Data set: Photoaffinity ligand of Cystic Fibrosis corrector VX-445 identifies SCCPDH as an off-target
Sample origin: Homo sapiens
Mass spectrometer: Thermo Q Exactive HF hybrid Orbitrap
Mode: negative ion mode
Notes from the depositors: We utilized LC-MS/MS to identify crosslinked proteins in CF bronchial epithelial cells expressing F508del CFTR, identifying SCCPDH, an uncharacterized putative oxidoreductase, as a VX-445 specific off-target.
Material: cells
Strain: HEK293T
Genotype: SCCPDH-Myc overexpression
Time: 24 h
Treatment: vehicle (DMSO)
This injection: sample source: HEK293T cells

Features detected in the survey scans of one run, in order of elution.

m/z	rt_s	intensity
304.987	172	2.6e4
271.001	172	2.3e4
411.009	172	2.3e4
526.166	173	2.5e4
269.026	174	2.4e4
106.040	174	1.7e5
189.858	174	4.5e4
187.860	175	5.6e4
134.046	175	2.0e5
247.000	175	2.9e4
180.917	175	2.3e4
162.838	175	2.2e5
132.867	175	1.7e5
164.835	175	7.2e4
128.996	175	2.5e4
160.841	176	2.1e5
106.041	176	2.0e5
141.867	176	2.7e4
236.971	177	2.3e4
134.046	177	1.9e5
186.045	178	2.0e5
162.022	178	7.2e4
186.045	178	2.0e5
155.046	179	4.5e4
189.033	179	1.7e5
301.048	179	2.6e4
106.040	181	1.0e5
265.083	181	9.3e4
313.052	181	3.3e4
160.061	182	1.5e5
135.030	183	9.7e4
132.867	183	1.6e5
146.965	183	2.4e4
174.001	183	4.8e4
192.033	185	3.4e4
132.867	185	1.7e5
178.920	185	6.3e4
146.982	186	4.5e4
306.058	188	6.0e4
279.039	189	1.2e5
333.094	189	1.8e5
157.011	190	9.2e4
334.097	191	2.3e4
356.121	191	2.1e5
106.040	191	5.0e4
289.068	191	3.4e4
243.062	191	1.4e5
281.036	191	4.1e4
357.125	192	2.9e4
304.063	192	4.0e4
357.055	192	3.3e4
162.041	193	4.1e4
302.066	195	1.3e5
175.024	197	4.4e4
106.041	197	1.3e5
171.946	197	3.5e4
331.078	198	6.3e4
199.022	198	1.4e5
380.082	199	2.3e4
88.012	199	5.5e4
329.085	199	4.1e4
146.965	199	2.5e4
154.996	200	3.7e4
354.106	201	1.2e5
230.959	201	3.6e4
201.088	201	3.4e4
227.937	201	2.9e4
144.967	201	2.9e4
197.006	201	1.4e5
106.040	202	4.8e4
200.986	203	3.2e4
171.986	204	3.1e4
106.040	204	6.7e4
151.025	205	1.8e5
267.010	205	2.5e4
261.088	205	2.2e5
371.086	206	2.7e4
146.965	206	2.9e4
75.009	211	6.0e4
106.041	213	7.4e4
114.030	213	2.4e4
157.036	214	2.0e5
146.982	219	3.3e4
173.045	220	7.2e4
106.040	223	7.2e4
307.112	227	5.1e4
201.038	230	1.7e5
224.999	230	3.6e4
116.034	230	3.3e4
106.040	230	7.2e4
157.011	231	1.5e5
146.923	232	2.8e4
174.001	232	1.0e5
194.103	232	1.1e5
347.121	233	2.9e4
180.973	233	2.5e4
212.997	233	2.4e4
146.987	233	4.6e4
230.989	233	2.3e4
94.981	234	1.3e5
146.938	234	7.4e4
188.998	234	4.3e4
257.089	234	2.5e4
106.040	234	4.4e4
483.009	235	3.2e4
479.033	235	2.4e4
235.000	235	2.3e4
190.928	235	1.2e5
115.020	235	2.8e4
146.965	235	4.5e4
175.024	235	2.9e4
301.012	236	3.4e4
380.999	236	2.3e4
136.862	236	8.5e4
273.017	236	6.3e4
152.996	236	5.1e4
451.039	236	2.6e4
186.922	236	2.5e4
170.996	236	2.5e4
134.864	236	1.6e5
128.996	236	3.8e4
142.992	236	2.8e4
132.990	236	2.5e4
183.007	236	2.2e4
215.023	237	2.2e5
212.998	237	2.8e4
182.987	237	2.3e4
140.985	237	2.5e4
284.996	237	2.4e4
141.980	238	2.4e4
135.006	238	2.6e4
121.040	238	2.3e4
167.055	238	1.2e5
208.072	238	6.8e4
223.020	238	3.6e4
134.865	239	1.0e5
94.995	239	9.0e4
337.029	239	4.2e4
286.996	239	3.7e4
269.005	239	2.7e4
144.029	239	2.4e4
176.998	239	5.5e4
162.982	239	3.6e4
369.035	239	2.9e4
98.907	239	2.7e4
91.029	239	2.6e4
331.002	239	2.4e4
219.068	239	6.3e4
235.926	239	5.0e4
365.024	239	2.9e4
139.984	240	2.2e5
134.046	240	1.7e5
92.996	240	1.4e5
236.999	240	3.3e4
202.993	240	3.3e4
120.990	240	2.3e4
230.988	240	2.3e4
305.003	240	2.3e4
174.998	240	2.3e4
144.991	240	8.0e4
262.130	240	4.8e4
73.029	240	4.1e4
145.050	240	3.9e4
159.007	240	3.3e4
255.026	240	3.3e4
191.013	240	3.2e4
187.047	240	3.0e4
84.009	240	2.7e4
213.148	240	1.8e5
209.004	240	6.8e4
170.987	240	6.5e4
144.102	240	5.6e4
127.000	240	4.2e4
164.996	240	2.6e4
232.932	240	2.4e4
214.033	241	5.7e4
188.092	241	3.5e4
330.117	241	2.6e4
231.931	241	1.8e5
107.025	241	4.7e4
305.023	241	4.2e4
102.056	241	3.0e4
241.010	241	7.5e4
144.041	241	5.5e4
267.010	241	2.7e4
141.016	241	2.4e4
211.082	241	2.3e4
281.006	241	2.2e4
259.001	242	7.2e4
258.059	242	3.3e4
218.988	242	3.6e4
231.023	242	2.7e4
214.152	242	2.4e4
171.007	242	2.4e4
289.012	243	2.9e4
192.928	244	3.7e4
190.993	244	2.5e4
419.032	245	2.9e4
257.005	245	2.9e4
129.975	245	2.2e4
